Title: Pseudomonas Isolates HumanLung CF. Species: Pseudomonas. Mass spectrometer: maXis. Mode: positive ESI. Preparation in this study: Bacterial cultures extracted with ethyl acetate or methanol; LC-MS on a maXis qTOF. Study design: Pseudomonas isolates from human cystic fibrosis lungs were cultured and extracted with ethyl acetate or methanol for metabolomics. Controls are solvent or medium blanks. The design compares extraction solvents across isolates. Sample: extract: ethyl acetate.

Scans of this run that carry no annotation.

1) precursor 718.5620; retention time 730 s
| Peak m/z | int |
| :--- | :--- |
| 97.100 | 0.07 |
| 123.115 | 0.07 |
| 158.968 | 0.07 |
| 165.163 | 0.07 |
| 239.238 | 0.09 |
| 247.240 | 0.07 |
| 313.269 | 0.16 |
| 551.503 | 0.08 |
| 573.494 | 0.07 |
| 575.498 | 0.45 |
| 576.505 | 0.27 |
| 577.517 | 1.00 |
| 578.518 | 0.61 |
| 579.519 | 0.10 |
| 714.508 | 0.09 |
| 715.425 | 0.19 |
| 715.510 | 0.17 |
| 716.517 | 0.16 |

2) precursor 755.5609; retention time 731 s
| Peak m/z | int |
| :--- | :--- |
| 158.964 | 0.05 |
| 184.072 | 0.12 |
| 184.108 | 0.04 |
| 478.225 | 0.04 |
| 549.487 | 0.04 |
| 655.305 | 0.04 |
| 656.315 | 0.04 |
| 694.359 | 0.08 |
| 695.353 | 0.07 |
| 696.346 | 0.06 |
| 709.385 | 0.04 |
| 709.897 | 0.04 |
| 710.382 | 0.40 |
| 711.378 | 1.00 |
| 712.380 | 0.66 |
| 713.383 | 0.28 |
| 751.412 | 0.05 |
| 752.516 | 0.04 |

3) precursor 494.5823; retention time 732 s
| Peak m/z | int |
| :--- | :--- |
| 88.037 | 0.12 |
| 99.039 | 0.13 |
| 122.071 | 0.12 |
| 156.103 | 0.14 |
| 158.962 | 0.15 |
| 218.113 | 0.15 |
| 226.950 | 1.00 |
| 242.280 | 0.13 |
| 271.735 | 0.15 |
| 294.944 | 0.13 |
| 362.919 | 0.24 |
| 419.194 | 0.13 |
| 445.082 | 0.18 |
| 445.859 | 0.14 |
| 455.309 | 0.22 |
| 463.768 | 0.13 |
| 483.849 | 0.13 |
| 492.233 | 0.14 |

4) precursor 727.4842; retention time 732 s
| Peak m/z | int |
| :--- | :--- |
| 107.072 | 0.18 |
| 122.096 | 1.00 |
| 123.098 | 0.30 |
| 184.077 | 0.19 |
| 226.951 | 0.24 |
| 283.171 | 0.18 |
| 388.928 | 0.18 |
| 435.293 | 0.20 |
| 607.397 | 0.18 |
| 685.434 | 0.94 |
| 686.431 | 0.88 |
| 687.440 | 0.31 |
| 723.457 | 0.23 |
| 724.560 | 0.20 |
| 725.496 | 0.21 |
| 725.582 | 0.24 |
| 725.713 | 0.18 |
| 725.837 | 0.21 |

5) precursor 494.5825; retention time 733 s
| Peak m/z | int |
| :--- | :--- |
| 155.146 | 0.12 |
| 161.032 | 0.12 |
| 199.101 | 0.12 |
| 217.107 | 0.12 |
| 226.951 | 1.00 |
| 323.774 | 0.12 |
| 340.771 | 0.12 |
| 362.927 | 0.50 |
| 413.876 | 0.12 |
| 428.226 | 0.12 |
| 430.912 | 0.29 |
| 437.226 | 0.12 |
| 456.327 | 0.18 |
| 459.947 | 0.11 |
| 463.778 | 0.13 |
| 466.237 | 0.12 |
| 468.116 | 0.11 |
| 491.297 | 0.26 |

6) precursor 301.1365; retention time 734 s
| Peak m/z | int |
| :--- | :--- |
| 156.144 | 0.67 |
| 158.966 | 0.58 |
| 184.882 | 0.51 |
| 216.190 | 0.58 |
| 232.094 | 0.62 |
| 257.174 | 0.43 |
| 266.153 | 0.75 |
| 283.197 | 0.59 |
| 299.108 | 1.00 |
| 299.167 | 0.43 |
| 299.218 | 0.44 |

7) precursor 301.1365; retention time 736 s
| Peak m/z | int |
| :--- | :--- |
| 157.886 | 0.60 |
| 172.111 | 0.74 |
| 172.915 | 0.69 |
| 204.041 | 0.53 |
| 231.082 | 0.52 |
| 284.264 | 0.53 |
| 294.929 | 0.64 |
| 298.343 | 0.34 |
| 299.109 | 1.00 |
| 299.195 | 0.82 |

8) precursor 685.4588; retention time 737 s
| Peak m/z | int |
| :--- | :--- |
| 49.043 | 0.05 |
| 200.110 | 0.05 |
| 215.147 | 0.06 |
| 226.950 | 0.08 |
| 230.116 | 0.05 |
| 275.128 | 0.05 |
| 322.197 | 0.05 |
| 357.157 | 0.05 |
| 403.251 | 0.05 |
| 430.085 | 0.05 |
| 430.948 | 0.05 |
| 445.370 | 0.05 |
| 447.303 | 0.05 |
| 461.028 | 0.05 |
| 643.383 | 0.17 |
| 644.338 | 0.05 |
| 683.433 | 1.00 |
| 683.604 | 0.10 |

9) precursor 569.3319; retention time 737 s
| Peak m/z | int |
| :--- | :--- |
| 136.114 | 0.22 |
| 158.965 | 0.60 |
| 181.108 | 0.22 |
| 210.120 | 0.25 |
| 226.953 | 0.72 |
| 265.959 | 0.26 |
| 271.126 | 0.22 |
| 294.940 | 0.33 |
| 311.297 | 0.21 |
| 341.238 | 0.25 |
| 362.924 | 1.00 |
| 430.917 | 0.32 |
| 455.321 | 0.21 |
| 522.543 | 0.22 |
| 522.698 | 0.20 |
| 537.337 | 0.21 |
| 566.601 | 0.26 |
| 567.300 | 0.43 |

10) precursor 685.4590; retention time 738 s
| Peak m/z | int |
| :--- | :--- |
| 134.935 | 0.04 |
| 221.086 | 0.04 |
| 271.077 | 0.05 |
| 324.993 | 0.04 |
| 355.086 | 0.05 |
| 432.085 | 0.04 |
| 495.261 | 0.06 |
| 549.487 | 0.07 |
| 609.407 | 0.05 |
| 614.339 | 0.06 |
| 642.613 | 0.04 |
| 643.384 | 0.12 |
| 644.399 | 0.07 |
| 661.394 | 0.04 |
| 665.465 | 0.05 |
| 667.781 | 0.04 |
| 683.436 | 1.00 |
| 683.544 | 0.04 |

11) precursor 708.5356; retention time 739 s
| Peak m/z | int |
| :--- | :--- |
| 226.949 | 0.04 |
| 296.199 | 0.04 |
| 439.203 | 0.24 |
| 440.206 | 0.06 |
| 495.266 | 1.00 |
| 496.268 | 0.24 |
| 497.278 | 0.13 |
| 551.330 | 0.43 |
| 552.332 | 0.23 |
| 553.339 | 0.05 |
| 607.397 | 0.13 |
| 608.391 | 0.08 |
| 609.390 | 0.05 |
| 634.924 | 0.05 |
| 662.126 | 0.05 |
| 663.455 | 0.83 |
| 664.461 | 0.34 |
| 665.458 | 0.10 |

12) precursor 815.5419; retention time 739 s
| Peak m/z | int |
| :--- | :--- |
| 135.104 | 0.74 |
| 151.126 | 0.78 |
| 154.087 | 0.65 |
| 191.181 | 0.55 |
| 209.037 | 0.66 |
| 266.035 | 1.00 |
| 267.033 | 0.61 |
| 270.976 | 0.85 |
| 273.250 | 0.74 |
| 336.930 | 0.60 |
| 472.907 | 0.61 |
| 472.938 | 0.57 |
| 485.288 | 0.57 |
| 536.540 | 0.65 |
| 546.359 | 0.56 |
| 748.499 | 0.56 |
| 751.709 | 0.56 |
| 756.484 | 0.63 |

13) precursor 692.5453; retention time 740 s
| Peak m/z | int |
| :--- | :--- |
| 95.085 | 0.06 |
| 179.179 | 0.06 |
| 239.233 | 0.06 |
| 282.283 | 0.08 |
| 313.270 | 0.06 |
| 439.202 | 0.08 |
| 495.263 | 0.15 |
| 549.477 | 0.06 |
| 550.485 | 0.06 |
| 551.323 | 0.11 |
| 551.502 | 1.00 |
| 552.503 | 0.38 |
| 553.507 | 0.09 |
| 629.383 | 0.09 |
| 656.347 | 0.06 |
| 663.444 | 0.08 |
| 688.441 | 0.06 |
| 690.512 | 0.06 |

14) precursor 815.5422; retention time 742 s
| Peak m/z | int |
| :--- | :--- |
| 121.087 | 0.11 |
| 150.128 | 1.00 |
| 151.127 | 0.21 |
| 216.925 | 0.12 |
| 226.954 | 0.19 |
| 228.826 | 0.16 |
| 248.030 | 0.19 |
| 266.046 | 0.12 |
| 270.976 | 0.12 |
| 389.208 | 0.13 |
| 437.207 | 0.11 |
| 437.244 | 0.12 |
| 485.295 | 0.12 |
| 486.293 | 0.13 |
| 547.950 | 0.13 |
| 685.434 | 0.37 |
| 812.534 | 0.12 |
| 812.859 | 0.12 |

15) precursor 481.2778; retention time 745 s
| Peak m/z | int |
| :--- | :--- |
| 122.094 | 0.41 |
| 221.172 | 0.40 |
| 285.894 | 0.36 |
| 294.185 | 0.41 |
| 306.156 | 0.52 |
| 344.170 | 0.37 |
| 441.298 | 1.00 |
| 442.307 | 0.39 |
| 443.302 | 0.41 |
| 455.083 | 0.47 |
| 460.827 | 0.40 |
| 479.188 | 0.44 |
| 479.233 | 0.50 |
| 479.261 | 0.44 |

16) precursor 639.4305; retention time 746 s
| Peak m/z | int |
| :--- | :--- |
| 152.071 | 0.42 |
| 173.075 | 0.39 |
| 175.133 | 0.45 |
| 311.302 | 0.41 |
| 370.921 | 0.37 |
| 400.269 | 0.35 |
| 430.939 | 0.37 |
| 459.355 | 0.36 |
| 481.333 | 0.38 |
| 505.967 | 0.40 |
| 553.293 | 0.37 |
| 568.312 | 0.35 |
| 569.313 | 1.00 |
| 573.488 | 0.37 |
| 590.557 | 0.35 |
| 622.457 | 0.45 |
| 637.319 | 0.40 |
| 637.359 | 0.74 |

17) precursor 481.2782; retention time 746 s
| Peak m/z | int |
| :--- | :--- |
| 151.118 | 0.43 |
| 169.081 | 0.38 |
| 179.182 | 0.34 |
| 188.109 | 0.37 |
| 289.183 | 0.37 |
| 301.043 | 0.41 |
| 315.027 | 0.40 |
| 315.151 | 0.39 |
| 359.145 | 0.47 |
| 434.333 | 0.31 |
| 439.323 | 0.37 |
| 441.292 | 1.00 |
| 442.298 | 0.30 |
| 469.517 | 0.35 |
| 478.248 | 0.62 |
| 478.287 | 0.37 |

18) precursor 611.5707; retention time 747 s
| Peak m/z | int |
| :--- | :--- |
| 281.300 | 0.46 |
| 282.299 | 0.49 |
| 299.299 | 0.47 |
| 322.162 | 0.47 |
| 338.965 | 0.52 |
| 341.231 | 0.54 |
| 355.066 | 0.56 |
| 384.158 | 0.61 |
| 404.159 | 0.42 |
| 443.143 | 0.49 |
| 474.935 | 0.79 |
| 565.561 | 0.84 |
| 568.454 | 0.43 |
| 574.366 | 0.50 |
| 608.402 | 0.66 |
| 609.230 | 0.48 |
| 609.301 | 0.52 |
| 609.380 | 1.00 |

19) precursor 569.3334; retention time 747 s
| Peak m/z | int |
| :--- | :--- |
| 95.084 | 0.20 |
| 120.988 | 0.16 |
| 158.963 | 0.51 |
| 193.161 | 0.18 |
| 226.952 | 1.00 |
| 229.119 | 0.17 |
| 275.125 | 0.18 |
| 294.934 | 0.24 |
| 294.964 | 0.20 |
| 311.296 | 0.23 |
| 312.297 | 0.17 |
| 342.213 | 0.21 |
| 362.928 | 0.81 |
| 363.929 | 0.24 |
| 415.189 | 0.19 |
| 499.281 | 0.21 |
| 566.372 | 0.20 |
| 566.653 | 0.18 |

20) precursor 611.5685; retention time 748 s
| Peak m/z | int |
| :--- | :--- |
| 135.004 | 1.00 |
| 195.115 | 0.44 |
| 221.130 | 0.43 |
| 226.948 | 0.43 |
| 270.981 | 0.41 |
| 283.276 | 0.54 |
| 300.064 | 0.45 |
| 338.143 | 0.44 |
| 373.155 | 0.50 |
| 377.233 | 0.54 |
| 440.951 | 0.43 |
| 512.221 | 0.41 |
| 551.566 | 0.42 |
| 565.567 | 0.92 |
| 574.371 | 0.42 |
| 591.704 | 0.47 |
| 609.293 | 0.43 |
| 609.363 | 1.00 |

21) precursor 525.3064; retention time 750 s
| Peak m/z | int |
| :--- | :--- |
| 217.104 | 0.42 |
| 231.086 | 0.46 |
| 241.156 | 0.39 |
| 253.072 | 0.44 |
| 265.956 | 0.43 |
| 284.265 | 0.40 |
| 300.995 | 0.44 |
| 319.134 | 0.40 |
| 325.072 | 0.45 |
| 327.195 | 0.41 |
| 391.189 | 0.45 |
| 414.913 | 0.60 |
| 423.083 | 0.44 |
| 479.428 | 0.53 |
| 483.273 | 0.39 |
| 490.306 | 0.43 |
| 522.591 | 0.57 |
| 523.600 | 1.00 |

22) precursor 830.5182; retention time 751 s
| Peak m/z | int |
| :--- | :--- |
| 133.106 | 0.05 |
| 167.983 | 0.08 |
| 176.998 | 0.08 |
| 185.995 | 0.08 |
| 415.235 | 0.10 |
| 416.248 | 0.06 |
| 480.256 | 0.15 |
| 573.522 | 0.06 |
| 720.494 | 0.05 |
| 760.506 | 0.05 |
| 761.527 | 0.07 |
| 762.528 | 1.00 |
| 763.531 | 0.40 |
| 764.531 | 0.17 |
| 765.539 | 0.07 |
| 827.741 | 0.09 |
| 828.731 | 0.08 |
| 830.517 | 0.74 |
